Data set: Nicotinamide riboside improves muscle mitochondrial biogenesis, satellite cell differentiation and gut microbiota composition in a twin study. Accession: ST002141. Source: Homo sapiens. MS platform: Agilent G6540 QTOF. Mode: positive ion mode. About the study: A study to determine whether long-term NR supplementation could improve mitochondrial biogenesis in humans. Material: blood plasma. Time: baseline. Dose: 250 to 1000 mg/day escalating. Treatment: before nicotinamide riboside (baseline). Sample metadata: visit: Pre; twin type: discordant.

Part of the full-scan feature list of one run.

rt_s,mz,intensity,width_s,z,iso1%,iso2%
379,346.059,1.2e3,4,-,-,-
379,809.523,1.0e3,5,1,65,-
379,510.114,1.0e3,3,-,-,-
379,540.236,8.9e2,4,-,-,-
379,371.049,7.1e2,3,-,-,-
379,495.134,6.5e2,2,-,-,-
379,578.100,4.9e2,3,-,-,-
379,349.065,4.0e2,2,-,-,-
379,369.047,1.2e3,4,-,-,-
379,499.143,8.8e2,4,-,-,-
379,129.068,6.4e2,6,-,-,-
379,546.023,6.0e2,3,-,-,-
379,643.270,5.7e2,2,-,-,-
379,107.070,4.8e2,6,-,-,-
379,609.193,4.4e2,3,-,-,-
379,432.121,4.0e2,4,-,-,-
380,416.147,7.6e2,8,-,-,-
380,537.096,7.6e2,3,-,-,-
380,353.074,6.0e2,4,-,-,-
380,309.985,4.9e2,5,-,-,-
381,308.295,9.2e2,38,-,-,-
381,152.118,7.5e2,13,-,-,-
381,263.123,6.3e2,2,-,-,-
381,425.367,5.7e2,19,-,-,-
381,350.326,1.3e3,54,1,25,-
381,309.988,8.5e2,6,-,-,-
381,165.111,4.9e2,20,-,-,-
381,266.221,4.5e2,6,-,-,-
382,170.129,6.3e2,4,-,-,-
382,451.054,4.1e2,6,-,-,-
382,333.299,4.9e2,7,-,-,-
382,469.391,4.6e2,32,-,-,-
383,104.071,1.8e3,6,-,-,-
383,493.087,7.8e2,6,-,-,-
383,199.128,7.1e2,4,-,-,-
383,272.234,5.7e2,6,-,-,-
383,363.309,5.5e2,6,-,-,-
383,145.985,5.2e2,13,-,-,-
383,237.234,4.4e2,7,-,-,-
384,227.174,7.7e2,3,-,-,-
384,226.160,6.6e2,4,-,-,-
384,389.973,6.0e2,2,-,-,-
384,708.506,4.6e2,9,-,-,-
384,284.295,1.4e3,27,-,-,-
384,736.991,1.2e3,2,-,-,-
384,492.082,4.0e2,4,-,-,-
385,87.055,1.9e3,3,-,-,-
385,310.311,1.8e3,50,-,-,-
385,500.044,1.1e3,2,-,-,-
385,384.347,1.0e3,38,-,-,-
385,225.133,5.4e2,7,-,-,-
385,312.364,4.9e2,12,-,-,-
385,251.184,4.5e2,4,-,-,-
385,366.999,4.5e2,5,-,-,-
385,707.492,4.0e2,6,-,-,-
385,824.071,1.9e3,2,-,-,-
385,478.064,1.9e3,2,-,-,-
385,116.034,5.3e2,4,-,-,-
385,146.080,5.0e2,8,-,-,-
385,1460.952,4.4e2,7,-,-,-
385,279.160,4.3e2,10,-,-,-
385,382.995,4.3e2,3,-,-,-
386,1436.954,1.5e3,5,1,132,108
386,1382.034,9.0e2,5,-,-,-
386,208.134,5.5e2,11,-,-,-
386,1076.985,4.9e2,7,-,-,-
386,1238.494,4.6e2,2,-,-,-
386,1410.998,4.5e2,4,1,75,-
386,155.118,4.4e2,10,-,-,-
386,282.280,4.3e2,18,-,-,-
386,887.515,3.9e2,4,-,-,-
386,730.978,3.8e2,9,-,-,-
387,1036.032,1.7e3,4,-,-,-
387,1383.031,1.6e3,5,1,123,-
387,690.022,1.3e3,9,-,-,-
387,1405.019,1.2e3,6,1,120,106
387,244.191,1.2e3,18,-,-,-
387,302.019,8.8e2,7,-,-,-
387,1035.028,7.2e2,6,-,-,-
387,235.091,7.2e2,4,-,-,-
387,331.057,5.3e2,4,-,-,-
387,1434.956,5.1e2,6,-,-,-
387,1381.031,4.9e2,6,-,-,-
387,675.675,4.1e2,29,-,-,-
387,116.070,4.0e2,6,-,-,-
387,1409.011,3.8e2,5,-,-,-
387,1048.518,3.8e2,3,-,-,-
387,1234.013,3.8e2,4,-,-,-
387,345.022,1.9e3,9,-,-,-
387,132.068,1.2e3,3,-,-,-
387,150.076,9.5e2,4,-,-,-
387,1091.948,9.2e2,6,1,80,53
387,114.055,7.5e2,12,-,-,-
387,1074.977,5.5e2,5,-,-,-
387,1090.945,5.4e2,5,-,-,-
387,689.021,4.6e2,6,-,-,-
387,1403.009,4.4e2,5,1,135,-
387,1064.989,4.0e2,5,2,86,-
388,1036.024,1.6e3,5,-,-,-
388,713.002,1.1e3,9,-,-,-
